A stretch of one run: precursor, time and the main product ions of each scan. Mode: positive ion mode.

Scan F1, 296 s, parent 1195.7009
DOMINANT (> 70 %) | 609.3397
MAJOR (30–70 %) | 610.3431
MINOR (10–30 %) | 611.3491
TRACE (≤ 10 %) | 465.3318	466.3356	467.3448	505.3267	565.3494	566.3517	569.3463	570.3505	571.3571	591.3289	607.3226	612.3533

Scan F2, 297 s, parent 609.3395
DOMINANT (> 70 %) | 505.3250	609.3389
MAJOR (30–70 %) | 487.3152	506.3293	507.3409	565.3490
MINOR (10–30 %) | 126.9758	467.3458	488.3177	503.2823	508.3431	547.3375	566.3527
TRACE (≤ 10 %) | 321.2477	323.2631	465.3338	489.3271	521.2913	548.3434	567.3598	591.3295	607.3235

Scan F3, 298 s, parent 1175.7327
DOMINANT (> 70 %) | 465.3324	569.3467
MAJOR (30–70 %) | 466.3359	467.3472	570.3495	571.3605
MINOR (10–30 %) | 323.2636	447.3212	468.3513	572.3644
TRACE (≤ 10 %) | 324.2670	369.2347	427.2790	448.3250	449.3352	551.3354	573.3680

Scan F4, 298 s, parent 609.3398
DOMINANT (> 70 %) | 505.3261
MAJOR (30–70 %) | 506.3289	609.3395
MINOR (10–30 %) | 126.9762	467.3462	487.3145	503.2800	507.3393	565.3486
TRACE (≤ 10 %) | 215.1631	323.2627	465.3325	466.3372	488.3174	504.2839	508.3462	521.2924	547.3373	566.3524	567.3638	591.3296	592.3315

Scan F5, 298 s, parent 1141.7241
DOMINANT (> 70 %) | 465.3322	569.3463
MAJOR (30–70 %) | 466.3359	467.3467	570.3495	571.3602
MINOR (10–30 %) | 323.2638	447.3213	468.3516	553.3483	554.3513	572.3647
TRACE (≤ 10 %) | 241.1813	324.2671	427.2796	428.2828	448.3245	449.3350	551.3358	555.3549	573.3669	609.3411

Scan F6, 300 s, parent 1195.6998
DOMINANT (> 70 %) | 609.3391
MAJOR (30–70 %) | 610.3428
MINOR (10–30 %) | 505.3262	569.3466	591.3285	611.3485
TRACE (≤ 10 %) | 465.3319	466.3342	487.3137	506.3290	565.3495	570.3484	592.3329	607.3234

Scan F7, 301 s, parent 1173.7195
DOMINANT (> 70 %) | 467.3477	571.3615
MAJOR (30–70 %) | 465.3323	569.3461
MINOR (10–30 %) | 323.2638	466.3360	468.3516	570.3494	572.3644
TRACE (≤ 10 %) | 324.2671	427.2790	447.3212	448.3234	449.3363	469.3542	573.3687

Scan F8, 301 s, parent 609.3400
DOMINANT (> 70 %) | 507.3416
MAJOR (30–70 %) | 467.3474	508.3445
MINOR (10–30 %) | 323.2629	468.3515	489.3296	505.3223	567.3636
TRACE (≤ 10 %) | 126.9759	153.0700	187.1299	201.1464	215.1634	241.1789	324.2678	490.3333	506.3253	509.3499	523.3057	568.3658	571.3599	609.3385

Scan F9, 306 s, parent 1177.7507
DOMINANT (> 70 %) | 467.3480	571.3618
MAJOR (30–70 %) | 468.3515	572.3652
TRACE (≤ 10 %) | 323.2637	324.2672	427.2790	449.3369	469.3542	573.3682

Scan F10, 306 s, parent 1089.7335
DOMINANT (> 70 %) | 465.3325	467.3479	483.3434	571.3621
MAJOR (30–70 %) | 468.3515	484.3467	572.3651
MINOR (10–30 %) | 323.2633	466.3361	485.3539
TRACE (≤ 10 %) | 135.0937	241.1808	324.2671	341.2750	343.2177	345.2337	427.2793	447.3213	448.3244	449.3365	469.3543	573.3694

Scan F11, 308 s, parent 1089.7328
DOMINANT (> 70 %) | 465.3321	467.3476	483.3432	571.3619
MAJOR (30–70 %) | 468.3511	484.3467	572.3649
MINOR (10–30 %) | 323.2633	466.3357	485.3542
TRACE (≤ 10 %) | 135.0939	241.1805	324.2672	341.2741	345.2322	427.2784	437.3370	447.3211	448.3248	449.3361	469.3542	573.3676

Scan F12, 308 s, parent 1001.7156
DOMINANT (> 70 %) | 465.3326	483.3429
MINOR (10–30 %) | 323.2636	466.3359	467.3463	484.3472	485.3569
TRACE (≤ 10 %) | 135.0935	241.1807	341.2757	343.2201	447.3219	448.3206	449.3343	451.3168	468.3517	486.3618	497.3568	499.3709	524.3439	571.3635	711.4131

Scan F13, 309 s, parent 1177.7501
DOMINANT (> 70 %) | 467.3477	571.3614
MAJOR (30–70 %) | 468.3512	572.3651
TRACE (≤ 10 %) | 323.2621	324.2665	345.2326	371.2520	427.2784	449.3376	465.3335	469.3553	485.3587	569.3460	573.3677

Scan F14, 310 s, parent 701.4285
DOMINANT (> 70 %) | 467.3458
MAJOR (30–70 %) | 323.2642	468.3495
MINOR (10–30 %) | 469.3583	525.3513	526.3513
TRACE (≤ 10 %) | 109.0749	153.0711	171.0932	173.1132	175.1307	187.1275	189.1451	201.1471	209.1061	227.1605	241.1799	243.1975	324.2674	371.2479	449.3367	450.3463

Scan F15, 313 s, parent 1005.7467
DOMINANT (> 70 %) | 485.3590
MAJOR (30–70 %) | 467.3483	486.3626
MINOR (10–30 %) | 468.3519
TRACE (≤ 10 %) | 323.2636	341.2749	345.2339	449.3369	469.3551	481.3275	482.3309	487.3656

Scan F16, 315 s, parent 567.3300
DOMINANT (> 70 %) | 467.3468
MAJOR (30–70 %) | 185.1138	187.1294	201.1464	239.1645	321.2471	323.2631	463.3158	567.3293
MINOR (10–30 %) | 121.0765	135.0933	147.0950	153.0694	173.1133	199.1297	215.1627	227.1633	241.1803	253.1810	425.2630	464.3190	465.3302

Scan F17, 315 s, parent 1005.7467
DOMINANT (> 70 %) | 485.3588
MAJOR (30–70 %) | 467.3482	486.3631
MINOR (10–30 %) | 468.3501	499.3734
TRACE (≤ 10 %) | 323.2642	341.2770	345.2350	433.2264	449.3377	469.3571	487.3658	497.2856	498.2863	500.3761	501.3833	505.3263	525.3510	531.3657

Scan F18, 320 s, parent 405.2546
DOMINANT (> 70 %) | 341.2000
MAJOR (30–70 %) | 342.2042
MINOR (10–30 %) | 373.2273	405.2534
TRACE (≤ 10 %) | 107.0621	119.0605	147.0939	154.9900	175.1338	188.9875	223.0482	225.0291	226.0313	265.1487	283.0513	299.0509	319.2174	321.2255	343.2078	374.2326	387.2379	388.2393

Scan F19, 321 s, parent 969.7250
DOMINANT (> 70 %) | 467.3480
MAJOR (30–70 %) | 468.3516
MINOR (10–30 %) | 311.2263	449.3372
TRACE (≤ 10 %) | 125.0720	201.1458	203.1627	219.1588	245.1758	247.1546	293.2148	312.2289	313.2417	353.2388	421.3415	425.3372	431.3272	439.3527	450.3399	469.3540	485.3593	486.3647

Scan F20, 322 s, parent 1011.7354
DOMINANT (> 70 %) | 467.3478
MAJOR (30–70 %) | 449.3363	468.3518
MINOR (10–30 %) | 311.2262	450.3397	507.3409
TRACE (≤ 10 %) | 125.0714	201.1457	293.2151	312.2304	313.2420	421.3416	431.3257	469.3541	485.3583	508.3453	509.3593	523.3216	525.3523	526.3559	529.3491	531.3636

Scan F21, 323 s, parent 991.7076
DOMINANT (> 70 %) | 154.9877	339.2798	419.2482	593.3428
MAJOR (30–70 %) | 265.2398	337.2621	449.3363	450.3392	451.3493	489.3305	507.3405	555.3657	594.3460
MINOR (10–30 %) | 173.0044	340.2839	399.3185	405.2531	420.2545	508.3444	553.3525	556.3680	595.3584

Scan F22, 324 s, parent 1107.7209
DOMINANT (> 70 %) | 449.3367
MAJOR (30–70 %) | 450.3402
MINOR (10–30 %) | 553.3503
TRACE (≤ 10 %) | 187.1296	203.1621	247.1548	327.2221	379.2553	451.3483	452.3540	554.3544	555.3635

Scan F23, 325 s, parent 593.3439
DOMINANT (> 70 %) | 489.3306
MAJOR (30–70 %) | 490.3339
MINOR (10–30 %) | 549.3535	593.3433
TRACE (≤ 10 %) | 126.9762	451.3443	491.3364	550.3566

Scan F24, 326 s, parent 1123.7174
DOMINANT (> 70 %) | 449.3366
MAJOR (30–70 %) | 450.3400
MINOR (10–30 %) | 467.3478	553.3497	571.3615
TRACE (≤ 10 %) | 121.0766	187.1289	203.1622	229.1793	323.2633	325.2783	327.2222	353.2398	371.2513	379.2563	383.2503	451.3435	468.3513	554.3536	572.3645	593.3428

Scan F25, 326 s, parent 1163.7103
DOMINANT (> 70 %) | 593.3442
MAJOR (30–70 %) | 594.3472
MINOR (10–30 %) | 449.3363	467.3477	489.3304	595.3523
TRACE (≤ 10 %) | 450.3386	468.3507	490.3343	549.3536	550.3558	553.3492	554.3533	571.3626	572.3659	591.3295

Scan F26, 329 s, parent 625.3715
DOMINANT (> 70 %) | 507.3421	625.3715
MAJOR (30–70 %) | 489.3306	508.3448	622.0289
MINOR (10–30 %) | 140.9932	490.3341	607.3599	623.0317
TRACE (≤ 10 %) | 467.3486	468.3516	477.9864	505.2970	509.3484	540.0047	558.0173	608.3628

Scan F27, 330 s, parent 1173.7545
DOMINANT (> 70 %) | 467.3477	585.3775
MAJOR (30–70 %) | 468.3514	586.3806
MINOR (10–30 %) | 323.2641	449.3367
TRACE (≤ 10 %) | 187.1301	203.1604	241.1808	324.2669	345.2337	441.2976	450.3408	451.3447	469.3555	553.3513	554.3586	571.3602	572.3627	587.3836	625.3723	626.3768

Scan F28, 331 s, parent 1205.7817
DOMINANT (> 70 %) | 467.3477
MAJOR (30–70 %) | 468.3513	585.3773
MINOR (10–30 %) | 323.2632	586.3807
TRACE (≤ 10 %) | 153.0699	203.1622	241.1808	299.2622	324.2664	345.2349	367.2910	437.3716	441.2950	449.3366	469.3545	481.3645	541.3862	542.3904	587.3841

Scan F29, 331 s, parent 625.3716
DOMINANT (> 70 %) | 622.0292
MAJOR (30–70 %) | 507.3416	625.3708
MINOR (10–30 %) | 140.9930	489.3296	508.3453	521.3578	540.0052	623.0319
TRACE (≤ 10 %) | 331.9443	393.9627	477.9866	490.3325	509.3492	522.3615	523.3685	558.0138	581.3798	607.3594	608.3630

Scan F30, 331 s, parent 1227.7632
DOMINANT (> 70 %) | 625.3711
MAJOR (30–70 %) | 626.3732	667.3837
MINOR (10–30 %) | 585.3776	622.0273	668.3862
TRACE (≤ 10 %) | 323.2630	467.3474	468.3535	481.3616	507.3439	521.3582	541.3856	563.3685	564.3726	571.3663	581.3843	586.3813	623.0294	627.3805	669.3905	741.4177

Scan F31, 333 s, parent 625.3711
DOMINANT (> 70 %) | 622.0292
MINOR (10–30 %) | 521.3587	540.0048	623.0319	625.3715
TRACE (≤ 10 %) | 135.0933	393.9639	413.9701	455.9829	475.9891	477.9859	489.3331	507.3444	508.3451	522.3608	523.3724	524.3790	541.0085	558.0156	581.3806	582.3832

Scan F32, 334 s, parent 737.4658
DOMINANT (> 70 %) | 467.3482
MAJOR (30–70 %) | 217.0685	235.0813	323.2631	468.3519
MINOR (10–30 %) | 253.0946	449.3344	637.4042
TRACE (≤ 10 %) | 153.0693	189.1426	199.0585	201.1447	203.1608	218.0749	227.1649	229.1782	236.0849	241.1831	271.1018	324.2674	469.3561	507.3427

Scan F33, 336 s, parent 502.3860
DOMINANT (> 70 %) | 449.3362
MAJOR (30–70 %) | 450.3402
MINOR (10–30 %) | 135.0935	151.0534	173.1127	187.1298	201.1458	241.1803	313.2054	327.2217
TRACE (≤ 10 %) | 121.0766	125.0355	133.0777	145.0790	149.1109	159.0959	175.1287	227.1631	315.2206	379.2558	451.3429	467.3466

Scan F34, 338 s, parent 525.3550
DOMINANT (> 70 %) | 323.2628
MAJOR (30–70 %) | 187.1292	201.1462	421.3401	467.3480
MINOR (10–30 %) | 121.0766	135.0939	161.1120	173.1126	175.1286	185.1133	189.1455	199.1302	203.1617	215.1627	227.1633	241.1804	321.2474	324.2663	422.3445	427.2788	525.3544

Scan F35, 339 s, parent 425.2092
DOMINANT (> 70 %) | 425.2089
MAJOR (30–70 %) | 365.1854
MINOR (10–30 %) | 281.1222
TRACE (≤ 10 %) | 105.0432	107.0609	109.0738	119.0632	121.0781	133.0770	135.0921	145.0785	147.0941	171.0976	189.1425	207.0443	245.1761	282.1271	309.1206	327.1344	366.1877	369.1391	383.1953

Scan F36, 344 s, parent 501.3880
DOMINANT (> 70 %) | 499.3725	501.3872
MINOR (10–30 %) | 153.0690	201.1457	323.2630	481.3640
TRACE (≤ 10 %) | 121.0765	135.0942	143.0477	147.0946	161.1115	173.1136	175.1283	185.1130	187.1292	199.1295	215.1631	241.1799	324.2665	341.2733	449.3369	482.3668

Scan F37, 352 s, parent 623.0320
DOMINANT (> 70 %) | 540.0050	623.0319
MAJOR (30–70 %) | 477.9855	558.0135
MINOR (10–30 %) | 331.9426	393.9629	415.9656	455.9829	475.9922	541.0060
TRACE (≤ 10 %) | 351.9500	352.9327	373.9556	413.9693	457.9794	478.9870

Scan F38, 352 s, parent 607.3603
DOMINANT (> 70 %) | 489.3301
MAJOR (30–70 %) | 490.3339	505.3256	507.3424	607.3560
MINOR (10–30 %) | 109.0745	118.0628	122.0722	126.9769	241.1791	323.2626	449.3399	467.3432	503.3066	504.3103	506.3226	508.3417	529.3292	563.3414	565.3408
TRACE (≤ 10 %) | 140.9980	549.3549

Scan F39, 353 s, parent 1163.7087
DOMINANT (> 70 %) | 593.3441
MAJOR (30–70 %) | 489.3303	594.3473
TRACE (≤ 10 %) | 467.3480	468.3516	487.3158	490.3344	507.3416	549.3531	550.3569	571.3615	572.3645	591.3279	592.3326	593.8453	595.3508	1163.7087

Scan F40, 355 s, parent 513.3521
DOMINANT (> 70 %) | 397.2632	411.2809
MAJOR (30–70 %) | 455.3076
MINOR (10–30 %) | 398.2679	412.2835	456.3123	513.3517
TRACE (≤ 10 %) | 159.0960	229.1419	256.2498	355.2541	369.2309	399.2785	413.2919	437.2933	439.2768	440.2869	457.3172	511.3362	511.3736

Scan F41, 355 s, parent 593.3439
DOMINANT (> 70 %) | 487.3149
MINOR (10–30 %) | 488.3178	489.3301	505.3270	547.3369	591.3275
TRACE (≤ 10 %) | 126.9755	151.0534	490.3344	506.3295	507.3366	548.3412	549.3486	550.3585	593.3460

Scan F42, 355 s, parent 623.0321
DOMINANT (> 70 %) | 540.0031	623.0312
MINOR (10–30 %) | 331.9421	393.9633	413.9719	415.9647	455.9837	475.9885	477.9845	558.0141
TRACE (≤ 10 %) | 287.9352	289.9321	351.9502	457.9763	541.0051

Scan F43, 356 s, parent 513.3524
DOMINANT (> 70 %) | 397.2655	411.2809
MAJOR (30–70 %) | 399.2794	412.2845	455.3075
MINOR (10–30 %) | 229.1396	398.2693	439.2779	457.3221	513.3513
TRACE (≤ 10 %) | 256.2502	283.2490	287.1811	355.2525	356.2582	369.2371	400.2849	413.2889	440.2814	441.2979	456.3156	511.3396

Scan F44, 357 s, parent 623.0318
DOMINANT (> 70 %) | 540.0039	623.0316
MINOR (10–30 %) | 393.9635	415.9652	455.9833	475.9896	477.9863	558.0151
TRACE (≤ 10 %) | 331.9430	351.9502	353.9478	373.9530	413.9703	457.9802	478.9817	541.0043

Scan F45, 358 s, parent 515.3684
DOMINANT (> 70 %) | 399.2806	513.3896
MAJOR (30–70 %) | 287.1865	457.3244
MINOR (10–30 %) | 229.1417	271.1909	288.1897	400.2822	441.2937	458.3287	515.3723
TRACE (≤ 10 %) | 189.1049	216.1326	230.1408	299.2193	300.2295	355.2530	356.2587	397.2636	401.2882	411.2812	442.2939

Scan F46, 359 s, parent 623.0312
DOMINANT (> 70 %) | 540.0035	623.0309
MAJOR (30–70 %) | 477.9856	558.0151
MINOR (10–30 %) | 331.9434	393.9639	413.9706	415.9670	455.9837	475.9894	541.0054
TRACE (≤ 10 %) | 269.9261	289.9335	351.9490	353.9478	373.9531	395.9579	457.9789

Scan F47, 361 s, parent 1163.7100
DOMINANT (> 70 %) | 593.3438
MAJOR (30–70 %) | 489.3301	594.3472
MINOR (10–30 %) | 549.3523
TRACE (≤ 10 %) | 490.3341	507.3402	550.3563	595.3506

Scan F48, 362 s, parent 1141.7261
DOMINANT (> 70 %) | 467.3475	571.3613
MAJOR (30–70 %) | 572.3647
MINOR (10–30 %) | 468.3510
TRACE (≤ 10 %) | 323.2631	324.2661	345.2326	427.2776	449.3364	469.3540	573.3663

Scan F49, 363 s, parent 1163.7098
DOMINANT (> 70 %) | 593.3427
MAJOR (30–70 %) | 489.3301	594.3496
MINOR (10–30 %) | 490.3336	549.3528
TRACE (≤ 10 %) | 507.3410	508.3423	550.3549	579.3666	591.3267	592.3358	595.3438	596.3635	607.3204	611.3520	615.3270	616.3337

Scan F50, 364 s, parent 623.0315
DOMINANT (> 70 %) | 540.0042	623.0314
MAJOR (30–70 %) | 477.9844	558.0139
MINOR (10–30 %) | 331.9452	393.9637	413.9724	415.9661	455.9853	475.9905
TRACE (≤ 10 %) | 289.9311	351.9518	373.9550	457.9788	541.0068

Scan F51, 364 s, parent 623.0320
DOMINANT (> 70 %) | 540.0049	623.0316
MAJOR (30–70 %) | 558.0157
MINOR (10–30 %) | 393.9618	413.9705	415.9684	455.9817	475.9911	477.9834
TRACE (≤ 10 %) | 331.9440	351.9472	353.9501	395.9611	541.0023

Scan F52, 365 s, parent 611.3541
DOMINANT (> 70 %) | 507.3413
MAJOR (30–70 %) | 508.3450	567.3645	611.3536
MINOR (10–30 %) | 126.9755	489.3278	490.3340	505.3261	568.3651
TRACE (≤ 10 %) | 193.0636	323.2625	487.3132	506.3296	509.3503	511.3118	527.3026	529.3227	549.3486	565.3482	569.3671	593.3423	609.3367

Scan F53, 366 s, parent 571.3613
DOMINANT (> 70 %) | 467.3479
MAJOR (30–70 %) | 241.1801	323.2628	465.3329	468.3530
MINOR (10–30 %) | 107.0597	121.0775	129.0309	135.0938	153.0695	175.1286	185.1134	187.1307	199.1302	201.1461	215.1638	227.1635	239.1649	321.2482	324.2670	425.2614	569.3458

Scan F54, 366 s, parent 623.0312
DOMINANT (> 70 %) | 540.0045	623.0330
MAJOR (30–70 %) | 558.0142
MINOR (10–30 %) | 393.9648	413.9702	415.9665	455.9842	475.9904	477.9865
TRACE (≤ 10 %) | 289.9323	329.9465	331.9458	351.9521	353.9445	395.9597	457.9801	541.0062

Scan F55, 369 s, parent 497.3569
DOMINANT (> 70 %) | 465.3290
MAJOR (30–70 %) | 466.3331
MINOR (10–30 %) | 497.3579
TRACE (≤ 10 %) | 216.0925	229.1054	229.1405	230.1438	231.1568	271.1548	395.2486	397.3024	410.3087	413.2661	421.3025	425.2972	439.3136	467.3361	479.3513	480.3478	495.3369

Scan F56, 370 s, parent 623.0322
DOMINANT (> 70 %) | 540.0040	623.0325
MAJOR (30–70 %) | 477.9847	558.0129
MINOR (10–30 %) | 331.9431	393.9647	413.9719	415.9662	455.9846	475.9894
TRACE (≤ 10 %) | 289.9321	290.9163	351.9499	353.9488	457.9765	478.9833	541.0086

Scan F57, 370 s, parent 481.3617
DOMINANT (> 70 %) | 481.3613
MINOR (10–30 %) | 467.3484
TRACE (≤ 10 %) | 107.0593	121.0763	129.0319	135.0929	149.1101	153.0695	185.1150	187.1295	189.1464	199.1298	201.1466	215.1625	227.1640	241.1802	323.2628	324.2651	341.2776	345.2316	465.3285	468.3525

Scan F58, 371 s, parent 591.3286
DOMINANT (> 70 %) | 487.3152
MAJOR (30–70 %) | 488.3198
MINOR (10–30 %) | 126.9761	489.3275	547.3377	591.3294
TRACE (≤ 10 %) | 106.0411	241.1804	310.2988	323.2611	443.3215	449.3317	467.3461	490.3376	491.3759	503.3417	505.3262	506.3329	548.3384	549.3455	589.4327

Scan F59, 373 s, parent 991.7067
DOMINANT (> 70 %) | 507.3411
MAJOR (30–70 %) | 508.3449
MINOR (10–30 %) | 525.3518
TRACE (≤ 10 %) | 505.3268	509.3469	526.3553	991.7043

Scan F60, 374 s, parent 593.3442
DOMINANT (> 70 %) | 489.3301
MAJOR (30–70 %) | 490.3339
MINOR (10–30 %) | 549.3528	593.3440
TRACE (≤ 10 %) | 126.9761	491.3373	507.3402	550.3565

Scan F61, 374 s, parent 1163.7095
DOMINANT (> 70 %) | 593.3439
MAJOR (30–70 %) | 594.3472
MINOR (10–30 %) | 489.3308
TRACE (≤ 10 %) | 467.3477	468.3508	490.3346	507.3413	549.3531	550.3575	571.3613	572.3643	595.3508

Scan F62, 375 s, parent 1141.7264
DOMINANT (> 70 %) | 467.3477	571.3614
MAJOR (30–70 %) | 572.3649
MINOR (10–30 %) | 468.3512
TRACE (≤ 10 %) | 323.2632	427.2784	449.3364	469.3546	573.3678

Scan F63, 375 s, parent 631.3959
DOMINANT (> 70 %) | 467.3476
MAJOR (30–70 %) | 468.3510
MINOR (10–30 %) | 241.1805	323.2627	571.3612
TRACE (≤ 10 %) | 129.0307	135.0935	153.0695	171.0824	175.1291	187.1295	189.1452	201.1458	203.1615	227.1633	255.1982	324.2670	345.2333	427.2771	449.3361	469.3551	572.3664

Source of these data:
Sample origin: Rhodofomes cajanderi
Instrument: impact HD
Study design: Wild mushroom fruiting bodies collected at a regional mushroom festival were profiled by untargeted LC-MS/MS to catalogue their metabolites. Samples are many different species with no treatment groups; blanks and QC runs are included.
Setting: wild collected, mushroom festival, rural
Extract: methanol
Material: mushroom fruiting body tissue
Study: Mount Pisgah Mushrooms 2019 Samples
